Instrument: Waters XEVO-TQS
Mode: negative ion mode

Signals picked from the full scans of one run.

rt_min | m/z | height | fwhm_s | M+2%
6.76 | 295.369 | 1.8e7 | 16 | -
6.76 | 469.202 | 1.8e7 | 12 | -
6.76 | 295.241 | 1.8e7 | 16 | -
6.76 | 468.690 | 1.7e7 | 10 | -
6.76 | 294.857 | 1.6e7 | 14 | -
6.76 | 469.395 | 1.6e7 | 10 | -
6.76 | 295.433 | 1.6e7 | 14 | -
6.76 | 295.497 | 1.4e7 | 14 | -
6.76 | 294.792 | 1.3e7 | 12 | -
6.80 | 294.921 | 2.2e7 | 16 | -
6.80 | 294.985 | 2.0e7 | 16 | -
6.80 | 295.113 | 1.9e7 | 14 | -
6.80 | 468.946 | 1.5e7 | 12 | -
6.80 | 295.561 | 1.2e7 | 18 | -
6.80 | 236.780 | 5.6e6 | 10 | -
6.83 | 235.243 | 7.8e6 | 14 | -
6.83 | 168.390 | 3.9e6 | 16 | -
6.87 | 236.523 | 6.1e6 | 10 | -
6.87 | 159.425 | 5.1e6 | 33 | -
6.93 | 299.339 | 1.2e7 | 10 | -
7.00 | 250.162 | 1.8e7 | 6 | -
7.00 | 249.778 | 1.7e7 | 10 | -
7.00 | 249.906 | 1.6e7 | 12 | -
7.00 | 250.098 | 1.6e7 | 12 | -
7.00 | 249.970 | 1.6e7 | 10 | -
7.00 | 250.227 | 1.5e7 | 12 | -
7.00 | 249.842 | 1.4e7 | 12 | -
7.00 | 249.714 | 1.4e7 | 10 | -
7.00 | 250.034 | 1.3e7 | 12 | -
7.00 | 353.379 | 1.2e7 | 20 | -
7.00 | 353.443 | 1.1e7 | 18 | -
7.00 | 352.931 | 8.4e6 | 12 | -
7.00 | 249.586 | 6.1e6 | 33 | -
7.04 | 524.583 | 8.9e6 | 10 | -
7.04 | 249.650 | 7.5e6 | 20 | -
7.04 | 132.273 | 6.7e6 | 41 | -
7.07 | 478.422 | 3.0e7 | 10 | -
7.10 | 566.389 | 2.1e7 | 10 | -
7.10 | 566.197 | 2.1e7 | 8 | -
7.10 | 566.261 | 2.0e7 | 10 | -
7.10 | 566.325 | 1.9e7 | 10 | -
7.10 | 566.709 | 1.9e7 | 10 | -
7.10 | 566.133 | 1.8e7 | 10 | -
7.10 | 566.005 | 1.8e7 | 10 | -
7.14 | 236.459 | 7.4e6 | 65 | -
7.14 | 248.241 | 5.0e6 | 20 | -
7.17 | 225.189 | 7.8e6 | 53 | -
7.17 | 134.258 | 5.8e6 | 24 | -
7.17 | 230.248 | 4.8e6 | 24 | -
7.21 | 233.322 | 6.6e6 | 27 | -
7.21 | 297.802 | 6.1e6 | 18 | -
7.21 | 226.278 | 5.5e6 | 10 | -
7.24 | 236.523 | 6.0e6 | 20 | -
7.27 | 313.105 | 8.0e6 | 16 | -
7.27 | 297.738 | 6.4e6 | 18 | -
7.27 | 147.322 | 5.6e6 | 20 | -
7.27 | 313.361 | 5.3e6 | 35 | -
7.27 | 159.425 | 5.0e6 | 31 | -
7.27 | 231.273 | 4.6e6 | 16 | -
7.27 | 298.122 | 4.0e6 | 10 | -
7.31 | 310.416 | 6.2e6 | 45 | -
7.31 | 324.374 | 4.6e6 | 22 | -
7.34 | 133.361 | 7.0e6 | 47 | -
7.34 | 232.169 | 5.8e6 | 12 | -
7.34 | 324.310 | 5.0e6 | 18 | -
7.38 | 327.128 | 6.6e6 | 16 | -
7.38 | 254.004 | 4.1e6 | 10 | -
7.41 | 253.556 | 7.0e6 | 20 | -
7.44 | 257.334 | 5.9e6 | 18 | -
7.44 | 253.940 | 5.1e6 | 27 | -
7.48 | 276.800 | 2.9e7 | 10 | -
7.48 | 276.736 | 2.4e7 | 14 | -
7.48 | 276.672 | 1.7e7 | 12 | -
7.48 | 278.465 | 9.3e6 | 16 | -
7.48 | 278.657 | 8.2e6 | 22 | -
7.48 | 278.529 | 7.6e6 | 12 | -
7.48 | 213.215 | 6.8e6 | 43 | -
7.48 | 324.438 | 5.8e6 | 29 | -
7.51 | 226.982 | 3.1e7 | 8 | -
7.51 | 227.110 | 3.0e7 | 8 | -
7.51 | 227.046 | 3.0e7 | 8 | -
7.51 | 227.239 | 3.0e7 | 8 | -
7.51 | 226.790 | 2.9e7 | 8 | -
7.51 | 227.175 | 2.9e7 | 14 | -
7.51 | 226.726 | 2.7e7 | 8 | -
7.51 | 226.662 | 1.8e7 | 29 | -
7.51 | 158.336 | 6.5e6 | 37 | -
7.54 | 569.462 | 3.0e7 | 12 | -
7.54 | 569.398 | 2.8e7 | 10 | -
7.54 | 569.526 | 2.7e7 | 12 | -
7.58 | 247.345 | 7.8e6 | 31 | -
7.61 | 247.409 | 6.8e6 | 37 | -
7.65 | 226.470 | 7.7e6 | 57 | -
7.65 | 226.342 | 5.2e6 | 12 | -
7.68 | 253.684 | 3.1e7 | 8 | -
7.68 | 253.748 | 2.2e7 | 8 | -
7.68 | 283.075 | 2.1e7 | 8 | -
7.68 | 254.068 | 1.9e7 | 61 | -
7.68 | 254.132 | 1.7e7 | 24 | -
7.68 | 159.489 | 6.5e6 | 108 | -
